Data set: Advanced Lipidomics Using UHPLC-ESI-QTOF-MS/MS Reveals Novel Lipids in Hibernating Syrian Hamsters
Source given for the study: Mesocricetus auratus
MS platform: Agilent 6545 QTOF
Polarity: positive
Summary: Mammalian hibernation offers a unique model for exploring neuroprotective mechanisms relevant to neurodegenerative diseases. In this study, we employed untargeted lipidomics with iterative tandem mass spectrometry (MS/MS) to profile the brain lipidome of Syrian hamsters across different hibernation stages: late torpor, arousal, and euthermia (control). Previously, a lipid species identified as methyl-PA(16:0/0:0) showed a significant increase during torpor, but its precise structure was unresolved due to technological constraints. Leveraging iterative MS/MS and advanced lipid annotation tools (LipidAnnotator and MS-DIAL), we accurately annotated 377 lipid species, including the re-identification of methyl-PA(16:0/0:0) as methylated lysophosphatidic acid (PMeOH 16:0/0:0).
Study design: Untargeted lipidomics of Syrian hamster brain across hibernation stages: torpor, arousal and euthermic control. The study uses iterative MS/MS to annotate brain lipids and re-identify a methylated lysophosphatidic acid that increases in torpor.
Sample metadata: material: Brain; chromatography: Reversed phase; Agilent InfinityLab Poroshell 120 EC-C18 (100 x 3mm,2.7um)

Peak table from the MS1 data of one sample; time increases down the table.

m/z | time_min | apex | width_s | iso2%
128.126 | 16.60 | 4.4e2 | 2 | -
388.254 | 16.62 | 1.3e3 | 385 | -
409.321 | 16.62 | 5.2e2 | 57 | -
401.347 | 16.62 | 4.6e2 | 23 | -
350.326 | 16.62 | 4.6e2 | 18 | -
452.993 | 16.63 | 4.9e2 | 32 | -
607.017 | 16.64 | 4.5e2 | 25 | -
110.084 | 16.65 | 4.6e2 | 3 | -
105.029 | 16.66 | 1.8e3 | 212 | -
143.125 | 16.66 | 5.1e2 | 7 | -
425.366 | 16.66 | 5.9e2 | 61 | -
126.111 | 16.68 | 1.2e3 | 55 | -
421.362 | 16.69 | 4.5e2 | 23 | -
128.125 | 16.71 | 4.8e2 | 5 | -
153.139 | 16.71 | 2.0e3 | 385 | -
435.379 | 16.72 | 6.3e2 | 34 | -
107.967 | 16.72 | 4.3e2 | 14 | -
479.405 | 16.73 | 5.0e2 | 14 | -
702.535 | 16.73 | 5.1e2 | 45 | -
395.356 | 16.73 | 4.6e2 | 11 | -
150.113 | 16.74 | 4.3e2 | 11 | -
185.166 | 16.75 | 5.3e2 | 3 | -
244.955 | 16.75 | 4.4e2 | 8 | -
159.000 | 16.78 | 6.2e2 | 11 | -
385.178 | 16.79 | 5.1e2 | 49 | -
670.988 | 16.79 | 5.1e2 | 137 | -
178.134 | 16.80 | 4.7e2 | 7 | -
541.450 | 16.80 | 4.6e2 | 15 | -
140.142 | 16.80 | 4.3e2 | 3 | -
405.368 | 16.80 | 4.8e2 | 31 | -
311.006 | 16.81 | 4.6e2 | 8 | -
267.017 | 16.81 | 4.3e2 | 33 | -
143.125 | 16.81 | 4.3e2 | 12 | -
424.363 | 16.82 | 1.5e3 | 414 | -
128.125 | 16.83 | 6.6e2 | 6 | -
118.123 | 16.83 | 4.9e2 | 18 | -
194.118 | 16.83 | 4.5e2 | 7 | -
351.001 | 16.84 | 5.1e2 | 27 | -
196.181 | 16.84 | 4.5e2 | 2 | -
768.985 | 16.84 | 4.4e2 | 8 | -
131.162 | 16.89 | 5.0e2 | 23 | -
615.487 | 16.90 | 4.6e2 | 10 | -
601.473 | 16.91 | 4.3e2 | 12 | -
216.959 | 16.93 | 5.0e2 | 19 | -
198.993 | 16.93 | 5.3e2 | 52 | -
909.867 | 16.94 | 1.5e3 | 8 | -
929.793 | 16.94 | 1.3e3 | 8 | -
452.993 | 16.95 | 5.1e2 | 6 | -
242.007 | 16.95 | 4.5e2 | 13 | -
104.107 | 16.95 | 4.3e2 | 3 | -
951.897 | 16.96 | 1.4e3 | 9 | -
910.870 | 16.96 | 6.4e2 | 10 | -
178.134 | 16.96 | 4.4e2 | 6 | -
377.330 | 16.96 | 6.6e2 | 21 | -
913.819 | 16.98 | 1.3e3 | 8 | -
930.796 | 16.98 | 9.1e2 | 10 | -
952.901 | 16.98 | 4.4e2 | 8 | -
269.035 | 16.99 | 1.2e3 | 31 | -
182.165 | 16.99 | 5.3e2 | 55 | -
242.284 | 17.00 | 5.3e2 | 34 | -
463.316 | 17.00 | 5.4e2 | 39 | -
244.954 | 17.00 | 4.5e2 | 11 | -
224.128 | 17.02 | 5.2e2 | 58 | -
234.185 | 17.02 | 4.5e2 | 6 | -
445.382 | 17.02 | 4.5e2 | 22 | -
104.107 | 17.03 | 5.9e2 | 3 | -
344.228 | 17.05 | 1.2e3 | 124 | -
213.045 | 17.07 | 5.7e2 | 35 | -
230.248 | 17.08 | 6.1e2 | 13 | -
370.991 | 17.09 | 4.4e2 | 10 | -
118.123 | 17.09 | 5.6e2 | 7 | -
591.023 | 17.09 | 4.8e2 | 38 | -
464.994 | 17.11 | 8.0e2 | 40 | -
128.126 | 17.11 | 5.7e2 | 5 | -
686.983 | 17.12 | 4.3e2 | 18 | -
388.317 | 17.13 | 5.2e2 | 23 | -
356.333 | 17.13 | 4.3e2 | 2 | -
244.954 | 17.14 | 4.6e2 | 7 | -
764.573 | 17.15 | 5.7e2 | 102 | -
327.001 | 17.15 | 5.3e2 | 12 | -
151.096 | 17.17 | 6.0e2 | 27 | -
128.126 | 17.17 | 4.3e2 | 3 | -
541.451 | 17.18 | 4.8e2 | 45 | -
447.346 | 17.19 | 4.3e2 | 4 | -
615.486 | 17.21 | 4.5e2 | 26 | -
100.076 | 17.22 | 5.4e2 | 19 | -
607.017 | 17.25 | 4.7e2 | 4 | -
356.333 | 17.27 | 4.4e2 | 2 | -
227.000 | 17.27 | 4.3e2 | 6 | -
963.906 | 17.28 | 7.8e2 | 9 | -
157.140 | 17.28 | 4.8e2 | 14 | -
360.362 | 17.29 | 7.6e2 | 20 | -
456.285 | 17.29 | 5.2e2 | 33 | -
423.336 | 17.29 | 5.0e2 | 8 | -
216.959 | 17.29 | 4.3e2 | 16 | -
234.185 | 17.31 | 4.3e2 | 3 | -
395.355 | 17.32 | 4.3e2 | 16 | -
964.909 | 17.33 | 5.4e2 | 26 | -
100.112 | 17.33 | 6.3e2 | 27 | -
150.113 | 17.34 | 5.5e2 | 33 | -
186.995 | 17.36 | 1.1e3 | 11 | -
457.321 | 17.36 | 4.8e2 | 23 | -
226.988 | 17.36 | 6.0e2 | 14 | -
169.133 | 17.37 | 4.5e2 | 5 | -
591.023 | 17.38 | 4.8e2 | 35 | -
198.993 | 17.39 | 5.6e2 | 6 | -
118.123 | 17.39 | 4.4e2 | 21 | -
131.162 | 17.41 | 4.8e2 | 43 | -
140.126 | 17.42 | 7.8e2 | 8 | -
104.107 | 17.43 | 4.6e2 | 18 | -
425.366 | 17.46 | 4.7e2 | 24 | -
393.009 | 17.46 | 4.3e2 | 4 | -
285.029 | 17.47 | 4.6e2 | 9 | -
216.959 | 17.47 | 4.5e2 | 11 | -
128.126 | 17.51 | 4.6e2 | 3 | -
392.288 | 17.51 | 4.5e2 | 11 | -
615.486 | 17.51 | 4.2e2 | 7 | -
159.000 | 17.52 | 5.2e2 | 33 | -
702.536 | 17.52 | 5.2e2 | 70 | -
588.984 | 17.53 | 5.8e2 | 13 | -
435.265 | 17.53 | 5.1e2 | 29 | -
385.178 | 17.54 | 4.9e2 | 28 | -
350.327 | 17.54 | 4.7e2 | 8 | -
198.994 | 17.55 | 4.8e2 | 4 | -
107.967 | 17.55 | 4.7e2 | 10 | -
152.106 | 17.55 | 4.6e2 | 4 | -
752.992 | 17.55 | 4.4e2 | 2 | -
537.394 | 17.55 | 5.8e2 | 6 | -
110.083 | 17.55 | 4.8e2 | 2 | -
419.315 | 17.55 | 4.7e2 | 14 | -
453.398 | 17.56 | 5.0e2 | 11 | -
665.459 | 17.57 | 4.9e2 | 10 | -
405.369 | 17.57 | 4.6e2 | 17 | -
313.024 | 17.57 | 4.9e2 | 14 | -
244.954 | 17.58 | 4.9e2 | 6 | -
172.115 | 17.59 | 4.4e2 | 5 | -
155.154 | 17.60 | 1.6e3 | 185 | -
157.140 | 17.60 | 5.2e2 | 10 | -
421.362 | 17.61 | 4.8e2 | 16 | -
339.002 | 17.62 | 6.4e2 | 33 | -
230.248 | 17.62 | 4.3e2 | 3 | -
234.185 | 17.62 | 4.9e2 | 4 | -
226.989 | 17.63 | 4.4e2 | 8 | -
429.376 | 17.64 | 4.4e2 | 5 | -
688.520 | 17.65 | 5.4e2 | 39 | -
112.112 | 17.66 | 1.5e3 | 82 | -
327.381 | 17.66 | 4.3e2 | 29 | -
216.959 | 17.67 | 4.6e2 | 2 | -
332.331 | 17.67 | 1.8e3 | 51 | -
758.651 | 17.67 | 5.9e2 | 43 | -
143.126 | 17.67 | 5.1e2 | 21 | -
196.181 | 17.67 | 4.4e2 | 16 | -
399.021 | 17.69 | 4.5e2 | 2 | -
238.093 | 17.70 | 4.3e2 | 5 | -
392.288 | 17.71 | 4.5e2 | 15 | -
216.959 | 17.71 | 4.5e2 | 6 | -
388.317 | 17.72 | 5.3e2 | 30 | -
118.123 | 17.72 | 4.7e2 | 21 | -
227.000 | 17.72 | 4.5e2 | 7 | -
768.986 | 17.72 | 4.9e2 | 19 | -
242.006 | 17.72 | 4.4e2 | 17 | -
479.405 | 17.73 | 5.1e2 | 32 | -
198.993 | 17.73 | 4.9e2 | 22 | -
371.318 | 17.74 | 1.0e3 | 34 | -
409.321 | 17.74 | 5.3e2 | 45 | -
398.232 | 17.74 | 5.2e2 | 6 | -
327.001 | 17.74 | 4.7e2 | 8 | -
285.030 | 17.76 | 5.4e2 | 19 | -
100.076 | 17.76 | 5.0e2 | 17 | -
607.017 | 17.76 | 4.7e2 | 9 | -
159.037 | 17.77 | 6.9e2 | 16 | -
463.316 | 17.77 | 4.5e2 | 9 | -
213.045 | 17.78 | 5.2e2 | 13 | -
313.024 | 17.78 | 4.3e2 | 3 | -
267.017 | 17.79 | 4.2e2 | 23 | -
585.477 | 17.79 | 5.1e2 | 3 | -
457.321 | 17.80 | 4.8e2 | 10 | -
333.334 | 17.81 | 5.2e2 | 40 | -
453.398 | 17.81 | 4.6e2 | 14 | -
665.460 | 17.81 | 4.5e2 | 11 | -
244.954 | 17.82 | 4.3e2 | 5 | -
100.113 | 17.84 | 4.8e2 | 36 | -
327.202 | 17.85 | 5.4e2 | 13 | -
758.652 | 17.85 | 4.3e2 | 12 | -
425.367 | 17.86 | 4.7e2 | 20 | -
456.285 | 17.87 | 4.7e2 | 10 | -
294.206 | 17.87 | 4.5e2 | 26 | -
140.143 | 17.87 | 4.3e2 | 12 | -
977.922 | 17.88 | 5.6e2 | 10 | -
226.988 | 17.89 | 4.6e2 | 13 | -
421.362 | 17.90 | 4.4e2 | 9 | -
131.162 | 17.90 | 4.5e2 | 13 | -
978.926 | 17.94 | 5.3e2 | 10 | -
110.085 | 17.94 | 4.9e2 | 4 | -
686.984 | 17.94 | 4.5e2 | 13 | -
519.004 | 17.94 | 4.4e2 | 5 | -
546.997 | 17.95 | 9.4e2 | 14 | -
159.000 | 17.95 | 6.3e2 | 5 | -
405.369 | 17.95 | 4.6e2 | 6 | -
531.003 | 17.96 | 1.0e3 | 4 | -
